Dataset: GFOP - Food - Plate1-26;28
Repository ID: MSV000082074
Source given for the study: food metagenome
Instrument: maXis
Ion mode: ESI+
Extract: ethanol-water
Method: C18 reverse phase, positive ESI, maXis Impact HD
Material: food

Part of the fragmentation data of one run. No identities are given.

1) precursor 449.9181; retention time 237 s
ions = [(70.064,0.25),(72.081,0.19),(84.079,0.11),(102.056,0.08),(103.055,0.08),(120.080,0.94),(129.103,0.94),(130.083,0.11),(141.101,0.12),(143.117,0.33),(147.114,0.10),(169.094,0.12),(171.113,0.20),(183.114,0.08),(186.124,0.51),(199.108,0.59),(201.125,0.14),(217.135,0.94),(218.137,0.12),(219.150,0.11),(227.104,1.00),(228.104,0.13),(240.137,0.21),(245.129,0.40),(246.132,0.10),(258.150,0.20),(259.148,0.08),(276.159,0.22),(286.145,0.10),(315.167,0.14),(326.175,0.31),(327.174,0.12),(333.194,0.21),(342.183,0.08),(404.246,0.12),(443.260,0.08)]

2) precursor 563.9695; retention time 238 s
ions = [(70.065,0.19),(72.081,0.13),(84.081,0.08),(120.081,0.45),(129.102,0.39),(141.102,0.10),(143.118,0.41),(148.061,0.09),(169.097,0.10),(171.113,0.20),(186.124,0.20),(199.108,0.49),(201.123,0.08),(203.066,0.06),(217.134,1.00),(218.137,0.17),(227.103,0.91),(228.107,0.12),(240.135,0.16),(245.078,0.10),(245.129,0.36),(262.103,0.14),(298.178,0.07),(315.168,0.07),(326.173,0.37),(327.176,0.06),(333.194,0.09),(374.171,0.11),(445.246,0.06),(462.239,0.09),(471.228,0.07),(473.243,0.08),(489.272,0.08),(507.268,0.18),(507.600,0.16),(507.936,0.08)]

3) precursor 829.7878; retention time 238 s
ions = [(86.097,0.42),(120.080,0.78),(171.113,0.20),(173.129,0.23),(181.096,0.24),(199.109,0.27),(201.123,0.26),(216.099,0.51),(217.082,0.98),(234.109,1.00),(235.108,0.33),(251.123,0.20),(279.118,0.27),(312.192,0.21),(330.182,0.93),(348.192,0.60),(350.156,0.31),(366.151,0.31),(426.236,0.21),(437.188,0.41),(438.189,0.20),(479.234,0.33),(522.279,0.28),(528.271,0.23),(532.263,0.30),(545.296,0.52),(550.274,0.73),(551.277,0.21),(640.359,0.21),(663.359,0.28),(790.099,0.20),(796.453,0.22),(823.788,0.35),(824.112,0.36),(824.449,0.28),(829.789,0.83)]

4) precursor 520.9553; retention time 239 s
ions = [(70.065,0.45),(72.081,0.14),(84.081,0.24),(110.069,0.13),(120.082,0.50),(129.103,0.77),(133.061,0.17),(141.101,0.21),(143.118,0.39),(171.114,0.16),(186.123,0.22),(199.108,0.42),(201.121,0.14),(217.135,0.91),(218.135,0.08),(227.103,1.00),(228.100,0.09),(228.139,0.12),(230.141,0.11),(232.132,0.08),(240.135,0.24),(243.087,0.09),(245.129,0.26),(258.147,0.17),(315.172,0.11),(326.172,0.37),(333.200,0.12),(360.230,0.13),(374.175,0.11),(436.264,0.09),(445.241,0.08),(458.257,0.08),(462.240,0.15),(464.254,0.09),(471.217,0.10),(473.245,0.09)]

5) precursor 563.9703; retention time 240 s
ions = [(70.065,0.19),(72.082,0.14),(120.081,0.52),(129.103,0.45),(141.102,0.13),(143.118,0.42),(148.061,0.11),(169.098,0.10),(171.113,0.18),(186.125,0.26),(199.109,0.51),(201.127,0.12),(203.069,0.08),(217.134,0.99),(218.138,0.17),(227.103,1.00),(228.109,0.12),(240.135,0.22),(245.076,0.12),(245.130,0.38),(246.135,0.08),(258.145,0.11),(262.104,0.20),(315.169,0.10),(326.172,0.38),(333.194,0.13),(374.174,0.13),(443.262,0.09),(445.250,0.09),(462.236,0.12),(471.227,0.08),(473.240,0.11),(489.273,0.10),(507.270,0.18),(507.600,0.13),(507.931,0.08)]

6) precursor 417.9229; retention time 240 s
ions = [(70.065,0.13),(84.081,0.12),(86.096,0.09),(112.087,0.06),(115.087,0.07),(129.102,0.58),(136.076,1.00),(137.079,0.11),(181.134,0.06),(183.150,0.22),(185.167,0.06),(188.071,0.09),(210.160,0.05),(212.139,0.05),(230.151,0.35),(233.129,0.18),(235.144,0.13),(239.152,0.23),(254.151,0.15),(256.168,0.20),(261.125,0.10),(270.181,0.06),(274.188,0.06),(275.150,0.13),(294.184,0.07),(295.169,0.08),(311.210,0.15),(321.158,0.13),(325.222,0.05),(327.202,0.07),(329.219,0.39),(330.220,0.06),(338.183,0.06),(341.256,0.06),(353.220,0.07),(369.253,0.11)]

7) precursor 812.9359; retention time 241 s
ions = [(86.097,0.09),(129.066,0.10),(147.077,0.07),(155.082,0.17),(185.166,0.07),(201.124,0.07),(213.161,0.09),(229.119,0.16),(246.145,0.11),(256.130,0.16),(284.126,1.00),(285.129,0.15),(369.215,0.22),(397.211,0.47),(398.214,0.11),(442.730,0.10),(468.285,0.06),(492.265,0.14),(492.767,0.08),(496.280,0.25),(528.280,0.06),(625.323,0.26),(626.325,0.09),(633.824,0.19),(634.326,0.13),(642.350,0.41),(643.349,0.20),(657.324,0.11),(690.366,0.24),(690.867,0.18),(691.369,0.09),(739.901,0.15),(740.403,0.12),(770.411,0.09),(804.423,0.12),(804.925,0.10)]

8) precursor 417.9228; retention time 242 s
ions = [(70.065,0.33),(72.081,0.10),(84.081,0.12),(86.098,0.22),(112.086,0.19),(129.102,0.80),(130.105,0.15),(136.076,1.00),(137.078,0.17),(183.148,0.36),(185.166,0.10),(188.071,0.18),(197.131,0.10),(197.166,0.10),(205.099,0.13),(210.160,0.11),(211.145,0.11),(212.142,0.10),(230.152,0.40),(233.130,0.27),(235.145,0.16),(239.149,0.31),(254.152,0.17),(256.168,0.22),(258.157,0.15),(270.177,0.10),(275.155,0.16),(286.156,0.17),(311.209,0.13),(321.158,0.13),(327.208,0.10),(329.220,0.38),(353.223,0.11),(366.161,0.10),(369.252,0.17),(371.242,0.15)]

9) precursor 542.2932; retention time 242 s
ions = [(72.082,0.10),(84.045,0.11),(86.097,0.15),(87.057,0.06),(102.055,0.20),(120.081,0.07),(127.087,0.06),(129.066,0.37),(136.077,0.05),(147.076,0.06),(155.082,0.52),(187.070,0.06),(197.130,0.06),(212.126,0.07),(215.142,0.10),(228.134,0.08),(229.117,0.07),(230.140,0.22),(241.130,0.11),(256.130,0.21),(269.128,0.08),(284.125,1.00),(285.128,0.24),(286.151,0.06),(369.216,0.21),(397.210,0.30),(398.213,0.07),(399.238,0.12),(468.287,0.06),(496.279,0.12),(497.283,0.06),(500.289,0.06),(501.279,0.09),(511.257,0.06),(528.282,0.21),(529.285,0.07)]

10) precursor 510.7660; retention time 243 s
ions = [(70.066,0.06),(84.081,0.06),(104.052,0.05),(129.102,0.21),(132.081,0.04),(144.080,0.06),(146.060,0.22),(159.092,0.17),(183.150,0.14),(185.092,0.04),(186.125,0.07),(188.071,1.00),(189.075,0.12),(205.098,0.21),(211.145,0.07),(273.158,0.06),(311.172,0.04),(312.169,0.06),(318.183,0.05),(338.183,0.06),(356.194,0.06),(374.205,0.07),(415.235,0.04),(457.242,0.08),(475.255,0.09)]

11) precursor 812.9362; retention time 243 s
ions = [(86.097,0.10),(129.065,0.12),(147.076,0.08),(155.082,0.17),(201.124,0.08),(213.161,0.08),(229.120,0.17),(246.146,0.16),(256.131,0.17),(284.125,1.00),(285.129,0.16),(369.216,0.23),(397.211,0.44),(398.214,0.10),(442.729,0.09),(468.284,0.06),(492.264,0.13),(492.767,0.07),(496.280,0.24),(497.284,0.07),(528.279,0.07),(625.323,0.26),(626.326,0.08),(633.823,0.16),(634.324,0.14),(642.350,0.42),(643.349,0.16),(657.325,0.11),(690.366,0.22),(690.868,0.17),(691.368,0.07),(739.901,0.13),(740.402,0.11),(770.410,0.10),(804.422,0.09),(804.922,0.09)]

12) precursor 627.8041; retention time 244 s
ions = [(70.065,0.06),(104.053,0.10),(129.102,0.05),(146.060,0.07),(159.092,0.20),(183.149,0.26),(188.071,1.00),(189.075,0.12),(205.097,0.40),(206.101,0.07),(211.146,0.21),(318.183,0.13),(415.236,0.21),(416.240,0.08),(423.192,0.04),(451.204,0.04),(460.209,0.05),(469.215,0.06),(554.251,0.05),(585.783,0.07),(586.282,0.04),(625.291,0.05)]

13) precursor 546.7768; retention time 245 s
ions = [(70.066,0.06),(84.081,0.06),(104.052,0.05),(129.102,0.19),(146.060,0.16),(159.092,0.19),(183.150,0.17),(188.071,1.00),(189.078,0.16),(205.098,0.27),(211.145,0.09),(217.083,0.05),(240.135,0.04),(318.183,0.07),(384.191,0.05),(415.236,0.07),(428.216,0.05),(446.228,0.06),(462.241,0.05),(529.264,0.08)]

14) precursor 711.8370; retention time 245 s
ions = [(70.065,0.10),(104.052,0.09),(129.101,0.14),(146.060,0.12),(154.050,0.06),(159.092,0.29),(171.077,0.07),(183.150,0.51),(184.155,0.08),(188.071,1.00),(189.086,0.30),(202.083,0.05),(205.098,0.56),(206.101,0.09),(211.145,0.46),(212.147,0.08),(216.097,0.05),(217.083,0.27),(218.089,0.04),(313.116,0.07),(318.183,0.24),(319.185,0.04),(331.127,0.17),(400.151,0.04),(415.236,0.57),(416.240,0.15),(418.160,0.08),(430.196,0.05),(462.240,0.06),(529.192,0.08),(546.281,0.05),(547.202,0.05),(547.273,0.05),(553.252,0.08),(553.748,0.06),(675.303,0.05)]

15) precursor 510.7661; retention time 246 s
ions = [(70.065,0.05),(84.082,0.07),(104.053,0.05),(110.071,0.09),(115.086,0.05),(120.080,0.08),(129.102,0.18),(130.064,0.04),(132.082,0.06),(146.060,0.27),(159.091,0.21),(160.095,0.06),(183.149,0.14),(185.094,0.05),(186.129,0.06),(188.071,1.00),(189.076,0.12),(198.122,0.04),(205.097,0.33),(211.138,0.05),(215.124,0.05),(229.124,0.05),(255.150,0.04),(273.155,0.07),(312.170,0.10),(316.125,0.05),(318.182,0.07),(338.181,0.08),(343.198,0.04),(356.190,0.09),(374.207,0.08),(415.233,0.07),(439.228,0.04),(457.243,0.10),(475.257,0.10),(476.265,0.05)]

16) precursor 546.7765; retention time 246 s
ions = [(70.065,0.05),(84.081,0.05),(104.052,0.04),(129.102,0.21),(146.060,0.16),(159.092,0.19),(183.149,0.16),(188.071,1.00),(189.079,0.15),(205.098,0.26),(211.145,0.08),(240.135,0.04),(318.182,0.07),(384.191,0.04),(415.235,0.06),(428.215,0.06),(446.225,0.05),(462.242,0.04),(529.264,0.08)]

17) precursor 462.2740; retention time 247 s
ions = [(110.070,0.08),(120.079,0.04),(129.102,0.07),(136.074,0.14),(199.181,0.04),(231.125,0.07),(233.128,0.07),(255.066,1.00),(256.070,0.35),(257.078,0.04),(261.124,0.06),(405.736,0.08),(435.274,0.06)]

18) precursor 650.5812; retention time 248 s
ions = [(70.066,0.23),(72.081,0.11),(84.083,0.11),(86.097,0.10),(102.056,0.09),(120.081,0.39),(129.102,0.46),(141.103,0.09),(143.117,0.42),(169.099,0.12),(171.113,0.27),(186.124,0.17),(199.071,0.10),(199.108,0.56),(201.125,0.27),(216.102,0.12),(216.136,0.10),(217.133,1.00),(218.135,0.16),(226.118,0.09),(227.104,0.89),(228.101,0.21),(230.115,0.12),(240.134,0.11),(245.131,0.37),(273.121,0.19),(326.175,0.36),(327.177,0.10),(333.192,0.09),(374.172,0.11),(444.237,0.09),(473.245,0.11),(583.313,0.12),(583.557,0.18),(583.802,0.09),(629.330,0.10)]

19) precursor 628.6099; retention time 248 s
ions = [(70.066,0.13),(72.081,0.12),(86.097,0.35),(102.055,0.14),(110.072,0.32),(115.087,0.14),(120.080,0.21),(129.102,0.37),(136.076,0.11),(143.119,0.12),(171.113,0.14),(183.115,0.12),(183.149,0.13),(198.121,0.10),(199.109,0.13),(216.123,0.14),(217.135,0.43),(226.119,0.22),(227.104,0.30),(228.135,0.11),(231.125,1.00),(232.124,0.13),(244.095,0.25),(245.131,0.14),(266.163,0.58),(269.150,0.12),(322.191,0.16),(326.172,0.15),(355.161,0.32),(410.707,0.11),(435.274,0.32),(471.226,0.10),(520.313,0.22),(520.817,0.14),(548.359,0.14),(568.837,0.10)]

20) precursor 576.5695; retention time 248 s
ions = [(70.066,0.26),(72.081,0.13),(84.079,0.09),(86.097,0.11),(102.055,0.06),(120.080,0.50),(129.102,0.71),(141.100,0.08),(143.118,0.45),(169.098,0.11),(171.113,0.27),(186.125,0.24),(199.109,0.45),(201.124,0.32),(216.135,0.13),(217.134,1.00),(218.138,0.12),(219.145,0.07),(227.103,0.86),(228.110,0.13),(229.121,0.11),(240.136,0.08),(244.094,0.09),(245.128,0.35),(326.174,0.33),(331.165,0.10),(333.193,0.07),(374.174,0.07),(444.244,0.11),(445.247,0.07),(462.240,0.07),(471.227,0.07),(473.237,0.08),(534.046,0.08),(534.289,0.09),(567.974,0.07)]

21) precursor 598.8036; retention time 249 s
ions = [(70.066,0.31),(72.082,0.11),(84.045,0.15),(84.081,0.13),(86.096,0.26),(102.054,0.12),(110.072,0.18),(120.080,0.63),(129.104,0.37),(132.103,0.12),(136.076,0.25),(141.101,0.11),(143.119,0.42),(169.099,0.15),(171.112,0.28),(199.074,0.11),(199.107,0.40),(201.123,0.24),(207.112,0.12),(217.134,1.00),(218.138,0.18),(226.120,0.16),(226.155,0.15),(227.103,0.77),(231.124,0.13),(240.134,0.15),(244.092,0.12),(245.129,0.37),(246.124,0.12),(313.157,0.15),(326.171,0.44),(328.167,0.13),(371.696,0.12),(374.170,0.13),(395.197,0.11),(473.240,0.13)]

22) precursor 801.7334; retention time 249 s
ions = [(86.097,0.13),(110.070,0.13),(120.081,0.11),(129.103,0.13),(136.075,1.00),(137.080,0.08),(157.135,0.18),(185.129,0.34),(199.108,0.07),(207.117,0.05),(227.105,0.09),(235.108,0.07),(240.136,0.08),(256.130,0.06),(283.146,0.32),(284.126,0.29),(303.173,0.05),(311.139,0.20),(348.193,0.32),(349.200,0.10),(355.197,0.12),(369.212,0.05),(382.178,0.08),(397.209,0.15),(415.235,0.07),(467.270,0.06),(474.206,0.08),(495.264,0.08),(496.277,0.08),(570.292,0.06),(576.280,0.17),(613.322,0.20),(614.328,0.11),(657.331,0.06),(658.333,0.06),(746.388,0.09)]

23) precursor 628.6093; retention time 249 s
ions = [(70.065,0.11),(86.096,0.29),(102.055,0.17),(110.071,0.38),(115.086,0.12),(120.080,0.18),(129.102,0.32),(136.076,0.21),(183.150,0.20),(185.165,0.25),(198.123,0.11),(213.160,0.17),(216.123,0.14),(217.134,0.41),(221.133,0.15),(226.083,0.11),(226.119,0.28),(227.102,0.22),(228.135,0.14),(231.124,1.00),(232.127,0.12),(244.092,0.19),(245.130,0.18),(249.132,0.12),(266.163,0.58),(269.150,0.14),(270.121,0.13),(322.189,0.21),(326.171,0.21),(351.204,0.13),(355.163,0.27),(435.273,0.19),(471.226,0.13),(520.315,0.27),(548.359,0.12),(568.835,0.11)]

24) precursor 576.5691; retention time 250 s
ions = [(70.065,0.16),(72.081,0.17),(84.080,0.15),(86.097,0.16),(120.081,0.49),(121.083,0.07),(129.102,0.63),(141.102,0.12),(143.118,0.38),(169.096,0.11),(171.113,0.25),(183.149,0.07),(186.124,0.22),(199.108,0.43),(201.124,0.26),(216.136,0.12),(217.134,1.00),(218.139,0.16),(226.119,0.08),(227.103,0.67),(228.107,0.14),(229.117,0.07),(240.136,0.10),(244.094,0.13),(245.129,0.39),(326.172,0.33),(327.176,0.07),(331.165,0.09),(333.198,0.10),(339.205,0.07),(444.240,0.09),(445.250,0.07),(462.240,0.07),(471.221,0.08),(518.297,0.09),(534.542,0.07)]

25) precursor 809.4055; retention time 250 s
ions = [(70.065,0.04),(159.092,0.05),(183.150,0.79),(184.153,0.09),(188.071,0.12),(205.098,0.11),(211.145,0.43),(212.148,0.06),(245.115,0.07),(268.167,0.10),(318.184,0.13),(355.199,0.06),(415.236,0.51),(416.239,0.15),(484.245,0.06),(489.240,0.04),(546.277,0.05),(564.292,0.04),(585.296,0.03),(598.287,0.04),(602.290,0.03),(641.823,0.03),(650.817,0.05),(651.319,0.04),(693.363,0.06),(693.863,0.05),(707.360,0.12),(707.861,0.08),(708.361,0.05),(800.403,0.03),(800.899,0.03),(809.405,1.00)]

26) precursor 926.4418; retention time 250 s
ions = [(183.150,0.64),(184.150,0.06),(188.071,0.08),(205.096,0.13),(211.145,0.49),(212.148,0.06),(268.167,0.10),(318.182,0.13),(415.236,1.00),(416.240,0.30),(417.243,0.06),(484.242,0.07),(546.278,0.10),(692.314,0.06),(692.809,0.06),(797.385,0.08),(797.875,0.06),(824.394,0.07),(824.892,0.06),(845.414,0.07),(884.421,0.15),(884.924,0.10),(885.422,0.09),(890.423,0.08),(890.923,0.07),(899.429,0.25),(899.929,0.23),(900.429,0.18),(908.430,0.12),(908.934,0.14),(909.432,0.08),(917.437,0.33),(917.938,0.39),(918.441,0.21),(918.937,0.07),(926.442,0.80)]

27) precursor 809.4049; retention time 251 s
ions = [(70.065,0.07),(120.080,0.05),(159.092,0.07),(183.150,1.00),(184.152,0.10),(188.071,0.13),(205.097,0.14),(211.145,0.55),(212.147,0.08),(217.133,0.11),(219.149,0.06),(245.114,0.58),(246.118,0.07),(247.145,0.06),(268.167,0.14),(318.183,0.21),(319.186,0.05),(355.198,0.05),(415.236,0.64),(416.240,0.16),(484.244,0.08),(489.238,0.23),(490.240,0.08),(546.278,0.06),(560.275,0.10),(562.300,0.07),(598.286,0.06),(650.817,0.05),(651.315,0.05),(693.362,0.06),(693.863,0.05),(707.364,0.12),(707.858,0.10),(708.362,0.05),(806.412,0.09),(809.404,0.93)]

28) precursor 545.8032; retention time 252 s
ions = [(70.066,0.14),(120.081,0.30),(121.084,0.05),(129.102,0.15),(130.086,0.07),(143.117,0.27),(147.113,0.14),(169.096,0.07),(171.113,0.13),(188.070,0.10),(199.108,0.29),(201.123,0.05),(204.134,0.36),(217.134,1.00),(218.137,0.17),(219.146,0.07),(227.102,0.81),(228.107,0.10),(245.129,0.37),(246.133,0.06),(298.176,0.07),(326.173,0.56),(327.177,0.12),(338.689,0.16),(339.189,0.08),(351.204,0.41),(352.207,0.11),(374.175,0.13),(412.220,0.06),(445.246,0.12),(450.273,0.21),(460.749,0.21),(461.253,0.13),(461.753,0.06),(471.221,0.06),(473.241,0.13)]

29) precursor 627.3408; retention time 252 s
ions = [(84.045,0.13),(86.096,0.20),(102.054,0.19),(110.071,0.51),(115.086,0.17),(120.081,0.17),(129.103,0.29),(136.075,0.50),(183.149,0.21),(185.165,0.40),(213.160,0.48),(217.133,0.24),(226.119,0.28),(231.125,1.00),(232.127,0.20),(233.130,0.13),(244.095,0.22),(245.133,0.12),(249.137,0.11),(266.162,0.56),(270.120,0.30),(305.163,0.12),(322.189,0.17),(337.221,0.13),(355.162,0.24),(357.172,0.13),(358.134,0.12),(365.220,0.15),(435.273,0.31),(456.263,0.13),(502.283,0.16),(520.314,0.25),(520.814,0.13),(521.762,0.13),(548.356,0.16),(624.037,0.42)]

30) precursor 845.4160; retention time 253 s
ions = [(70.066,0.08),(159.092,0.05),(183.150,0.85),(184.153,0.12),(188.071,0.13),(205.098,0.14),(211.145,0.52),(212.148,0.07),(268.167,0.10),(318.182,0.15),(355.199,0.06),(415.236,0.65),(416.239,0.16),(484.242,0.07),(546.276,0.06),(600.304,0.04),(612.302,0.04),(621.304,0.03),(677.830,0.04),(678.326,0.04),(686.829,0.05),(687.329,0.05),(729.374,0.06),(729.875,0.04),(734.363,0.03),(743.370,0.11),(743.873,0.09),(744.370,0.05),(814.360,0.04),(845.416,1.00)]
